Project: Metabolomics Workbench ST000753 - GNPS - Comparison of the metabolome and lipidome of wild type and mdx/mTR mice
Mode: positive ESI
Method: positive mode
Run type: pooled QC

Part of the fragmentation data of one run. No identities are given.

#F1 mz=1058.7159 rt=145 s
<5%: [546.3543]
5-20%: [524.3721]
20-50%: [1047.7402]
>50%: [1058.7244]

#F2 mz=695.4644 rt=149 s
<5%: [605.1942,562.3218]
5-20%: [59.0624,580.5386,104.1072]
20-50%: [695.4645]
>50%: [554.3341]

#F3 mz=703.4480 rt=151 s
<5%: [561.8224,420.7401,425.2100,510.7712,546.3548,588.3398]
5-20%: [659.4323,661.3135,184.0729]
20-50%: [562.3242]
>50%: [703.4435,643.3154,662.2969]

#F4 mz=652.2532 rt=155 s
<5%: [645.3389,635.4108]
5-20%: [637.3173,581.2554,321.2073,644.3021,523.1592,637.2929]
20-50%: [579.2288,184.0747]
>50%: [635.2939]

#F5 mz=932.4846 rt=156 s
5-20%: [932.4839,581.2452]
>50%: [637.3069,654.3336]

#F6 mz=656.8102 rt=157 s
5-20%: [654.3334,582.2492,525.1811,527.1818]
20-50%: [656.8082,581.2413,583.2497]
>50%: [637.3036,639.3118]

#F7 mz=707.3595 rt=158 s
<5%: [184.0703,637.3307,656.7780,647.3307,637.3087,612.0870,647.2928,654.3423,69.0514,654.3159]
5-20%: [71.0610]
>50%: [707.3578]

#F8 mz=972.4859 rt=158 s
5-20%: [581.2421]
20-50%: [654.3322,972.4805]
>50%: [637.3052]

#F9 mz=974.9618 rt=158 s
5-20%: [581.2379,638.3070,639.3091]
20-50%: [654.3309]
>50%: [637.3063,974.9611,659.2871]

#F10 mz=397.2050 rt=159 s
<5%: [365.2840,315.2252,207.0994,296.1970,379.2550,337.3107,105.0711,109.0981,149.0209,379.3389,59.0582,107.0858]
5-20%: [133.0632,347.2973,379.3048,333.2812]
20-50%: [119.0851,263.1262]
>50%: [397.2014]

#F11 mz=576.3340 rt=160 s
<5%: [133.0674,462.3491,280.1666]
5-20%: [404.3575,263.1247,397.2020,540.4451,462.3704,307.1169,464.9940]
20-50%: [558.4642,119.0845]
>50%: [576.3338,531.2751]

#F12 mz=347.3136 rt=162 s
5-20%: [59.0648,217.1354,298.2859]
20-50%: [151.0941,89.0590,98.9807]
>50%: [330.2694,347.3163]
